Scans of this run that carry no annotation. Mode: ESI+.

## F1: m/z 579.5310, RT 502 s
579.533(999)
500.375(28)
301.141(998)

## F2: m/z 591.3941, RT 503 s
591.391(264)
579.534(974)
579.295(107)
500.376(24)
301.141(999)

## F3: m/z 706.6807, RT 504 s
706.679(999)
680.665(333)
670.609(370)
663.445(72)
648.630(9)
630.610(38)
607.392(19)
604.599(16)
551.329(14)
495.265(17)
264.264(12)
59.064(142)

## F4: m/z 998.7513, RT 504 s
998.754(999)
706.681(852)
680.660(189)
670.609(195)
663.456(24)
630.618(38)
184.074(87)

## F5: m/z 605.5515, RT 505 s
602.675(25)
587.591(74)
586.592(104)
574.591(30)
548.428(218)
292.301(40)
283.282(28)
282.279(141)
279.112(22)
265.273(215)
264.269(999)
253.276(21)
252.270(83)

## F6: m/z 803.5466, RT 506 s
803.541(482)
743.550(34)
743.496(30)
743.451(25)
714.675(24)
714.650(34)
714.605(255)
714.508(65)
697.581(52)
661.572(262)
661.539(61)
661.514(146)
640.585(232)
630.629(27)
630.610(23)
623.557(26)
605.550(602)
599.496(80)
413.266(999)
369.339(143)
341.306(117)
339.288(104)
301.138(21)
219.174(29)

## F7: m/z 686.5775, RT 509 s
686.582(877)
669.607(89)
667.605(318)
667.522(429)
667.456(20)
667.411(34)
667.354(29)
651.656(24)
651.534(999)
650.594(25)
646.592(190)
646.547(233)
645.580(407)
644.604(93)
633.631(72)
633.597(25)
632.570(329)
629.548(28)
391.283(502)
385.328(169)
368.336(21)
366.314(110)
365.307(72)
361.271(59)
342.308(103)
341.306(125)
279.160(224)
205.087(62)
167.035(69)
149.024(225)

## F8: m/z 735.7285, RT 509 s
735.731(903)
733.432(24)
686.667(22)
686.584(999)
686.443(258)
669.604(87)
667.652(36)
667.607(168)
667.527(225)
651.532(626)
650.565(38)
648.622(49)
646.571(272)
645.624(30)
645.589(115)
645.553(66)
645.518(28)
644.607(39)
633.622(48)
632.563(141)
630.612(117)
391.284(484)
385.328(191)
366.308(43)
365.304(46)
361.273(25)
342.307(38)
341.302(64)
279.159(186)
262.253(30)
205.090(43)
185.077(77)
184.074(499)
167.034(39)
149.023(81)
88.114(206)

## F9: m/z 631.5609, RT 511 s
631.556(749)
613.608(445)
613.549(100)
601.615(96)
369.392(35)
363.291(35)
361.276(90)
287.239(177)
281.267(114)
280.266(157)
269.228(78)
265.272(97)
264.268(116)
263.257(754)
262.253(999)
251.258(68)
250.254(91)
203.180(37)

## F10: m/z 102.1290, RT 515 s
102.129(999)
74.100(25)
60.084(203)
60.048(478)
58.068(46)
57.073(16)

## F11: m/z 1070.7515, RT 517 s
1070.753(999)
1067.333(19)
1048.774(95)
1012.687(5)
1011.682(188)
887.689(117)
865.702(10)
184.074(10)

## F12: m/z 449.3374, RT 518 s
449.338(136)
130.159(173)
59.064(999)

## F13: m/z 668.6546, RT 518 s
668.650(999)
666.513(14)
651.653(14)
650.644(326)
650.600(11)
632.642(10)
632.617(16)
601.549(10)
449.337(466)
368.400(11)
318.293(22)
300.285(27)
282.277(67)
264.267(31)
130.159(76)
60.047(11)

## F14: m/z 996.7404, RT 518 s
996.739(999)
937.656(68)
813.673(32)
806.569(110)
668.652(128)
650.641(60)
632.634(10)
449.337(42)
300.291(8)
282.278(8)
184.074(19)

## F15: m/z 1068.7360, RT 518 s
1068.739(500)
1054.775(643)
1045.750(63)
996.737(999)
995.706(25)
937.665(71)
871.718(21)
813.668(59)
806.572(44)
668.648(49)

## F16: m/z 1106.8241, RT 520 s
1106.824(369)
1086.727(149)
1074.787(116)
1048.769(999)
1027.655(23)
184.073(37)

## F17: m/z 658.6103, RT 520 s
658.608(525)
656.637(44)
656.578(999)
656.492(22)
656.464(58)
656.345(39)
636.658(52)
636.625(221)
636.539(57)
634.619(22)
621.432(64)
619.634(48)
619.566(24)
618.616(812)
618.482(40)
600.604(65)
591.359(77)
588.609(47)
523.486(64)
523.466(75)
495.437(292)
467.407(159)
439.375(560)
411.362(83)
411.341(147)
383.314(374)
378.373(29)
369.293(70)
354.360(20)
327.071(33)
325.041(23)
282.279(42)
264.266(294)
252.262(22)
250.249(85)
183.176(48)

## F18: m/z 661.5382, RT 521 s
661.532(628)
658.665(42)
658.603(999)
658.551(42)
658.516(71)
658.467(70)
656.583(647)
656.517(82)
641.486(45)
639.442(75)
636.650(99)
636.617(91)
636.455(24)
623.444(24)
619.609(77)
618.668(32)
618.616(552)
618.583(132)
601.597(55)
600.603(109)
591.374(46)
523.467(95)
495.473(37)
495.436(199)
467.402(73)
441.391(75)
440.388(40)
439.377(457)
411.346(141)
384.320(30)
383.313(314)
369.300(41)
355.284(36)
301.139(60)
264.269(230)
250.254(39)

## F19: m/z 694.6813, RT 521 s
694.676(80)
661.539(116)
658.606(102)
656.583(74)
618.615(73)
579.534(999)
439.380(41)
383.317(20)

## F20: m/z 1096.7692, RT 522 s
1096.764(999)
1093.255(13)
1075.789(151)
1037.692(116)
913.702(63)
184.073(12)

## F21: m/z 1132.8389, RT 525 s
1132.843(419)
1112.744(440)
1074.786(999)
1053.665(38)
1024.765(158)
184.074(34)

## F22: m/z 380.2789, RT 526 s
380.279(61)
149.024(999)
121.030(115)
102.129(937)
60.084(34)

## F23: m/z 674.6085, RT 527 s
674.605(999)
657.631(9)
657.600(26)
657.569(21)
657.538(25)
633.359(9)
633.328(16)
545.297(11)
440.478(10)
440.416(16)
440.304(333)
440.239(39)
423.255(13)
405.273(9)
391.323(12)
391.287(413)
389.306(284)
295.223(17)
289.204(11)
279.160(60)
268.297(34)
267.114(11)
261.169(21)
235.155(10)
233.170(10)
231.161(13)
203.131(14)
198.991(47)
191.071(9)
175.133(15)
167.036(38)
149.023(274)

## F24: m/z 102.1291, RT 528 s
102.129(999)
74.099(28)
60.084(194)
60.048(522)
58.068(51)
57.074(15)

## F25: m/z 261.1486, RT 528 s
178.044(999)
177.056(531)
159.015(503)
158.011(251)
98.979(298)
56.973(527)
54.990(74)

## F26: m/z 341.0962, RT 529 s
341.091(106)
309.234(46)
301.142(999)

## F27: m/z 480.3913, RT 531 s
480.388(85)
478.387(999)
478.311(61)
366.263(488)
337.202(55)
279.099(64)
167.993(40)
89.118(76)
88.114(216)

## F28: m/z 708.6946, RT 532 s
708.696(889)
691.420(150)
683.633(38)
672.626(999)
647.554(50)
634.636(31)
632.634(28)
607.566(39)
413.267(658)
301.140(250)
59.063(200)

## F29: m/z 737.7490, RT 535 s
737.745(281)
720.576(51)
702.580(40)
650.644(211)
650.469(470)
632.629(999)
614.625(82)
602.621(22)
579.537(28)
450.295(22)
282.280(36)
264.269(241)
88.113(33)

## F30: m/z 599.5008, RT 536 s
599.504(246)
391.285(251)
279.160(61)
167.034(70)
149.024(999)

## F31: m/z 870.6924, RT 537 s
870.699(77)
694.637(30)
694.539(198)
659.596(32)
599.504(103)
579.535(999)
525.429(24)
397.365(23)

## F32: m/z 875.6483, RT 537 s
875.658(459)
870.800(27)
870.693(251)
870.556(22)
870.429(48)
853.668(30)
788.632(40)
788.591(25)
694.648(33)
694.536(170)
599.508(79)
579.534(999)
525.433(56)
391.291(21)
184.076(24)
59.063(29)

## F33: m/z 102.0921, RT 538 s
102.092(198)
74.099(102)
72.083(32)
60.084(715)
60.048(999)
58.067(201)
57.073(41)

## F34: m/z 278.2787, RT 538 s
218.066(181)
194.033(192)
177.026(41)
176.023(999)
158.010(682)
149.024(460)
137.075(36)
135.056(71)
116.982(99)
107.068(32)
104.988(63)
98.974(198)
89.061(87)

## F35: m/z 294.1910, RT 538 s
294.191(161)
278.226(90)
278.205(45)
278.186(112)
277.173(269)
243.126(21)
221.127(180)
221.111(80)
218.079(179)
218.041(60)
216.036(59)
194.041(178)
194.025(136)
176.023(999)
161.101(357)
159.081(68)
158.012(118)
157.057(51)
151.094(33)
149.026(252)
133.107(78)
125.066(105)
124.077(60)
115.079(29)
84.086(25)

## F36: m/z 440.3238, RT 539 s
423.232(117)
324.326(649)
324.303(154)
324.255(256)
324.234(376)
324.202(393)
313.235(134)
313.182(168)
313.148(554)
313.091(101)
307.214(150)
294.196(293)
289.191(323)
279.175(190)
278.206(538)
243.130(207)
231.155(101)
221.126(155)
218.081(196)
211.102(207)
205.087(435)
203.125(270)
203.105(216)
194.030(79)
180.977(102)
179.104(102)
176.021(214)
175.131(201)
173.123(75)
161.093(349)
159.091(96)
149.024(999)
143.084(91)
88.115(279)
87.043(88)
59.062(143)

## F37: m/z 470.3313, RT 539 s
470.334(696)
453.311(256)
440.366(360)
440.313(727)
440.277(658)
440.233(144)
423.249(282)
324.341(93)
324.321(999)
324.228(93)
324.208(479)
324.190(139)
313.269(182)
313.215(152)
313.152(652)
311.115(121)
307.228(90)
307.207(116)
294.221(147)
294.193(294)
289.206(219)
278.228(114)
277.198(114)
235.170(131)
221.130(127)
205.078(107)
203.123(195)
198.992(117)
195.048(96)
191.126(213)
176.020(136)
175.135(136)
161.099(236)
149.022(522)
113.067(146)
59.053(198)

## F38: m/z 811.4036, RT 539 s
811.406(152)
760.585(999)
709.378(33)
184.073(337)

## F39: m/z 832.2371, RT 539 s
832.238(999)
811.602(149)
811.405(150)
760.583(509)
709.383(57)
577.120(18)
503.105(37)
429.088(38)
415.035(22)
373.079(14)
359.029(23)
355.070(221)
299.062(73)
285.009(11)
239.095(34)
184.074(65)

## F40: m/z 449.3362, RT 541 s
449.340(259)
366.265(363)
279.095(35)
59.064(999)

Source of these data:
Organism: Mus musculus
Method: QTOF positive mode
Genotype: ABCA1/ABCG1 double knockout, macrophage specific (LysM Cre)
Time: 1 year old
Material: retinal tissue
Sex: female
Title: Metabolomics Workbench ST000681 - GNPS - Retinal tissue knockout to study efflux of cholesterol (AGCA1/G1 double KO - TY and LysM cre)
Tags: Metabolomics Workbench, ST000681, MS analysis
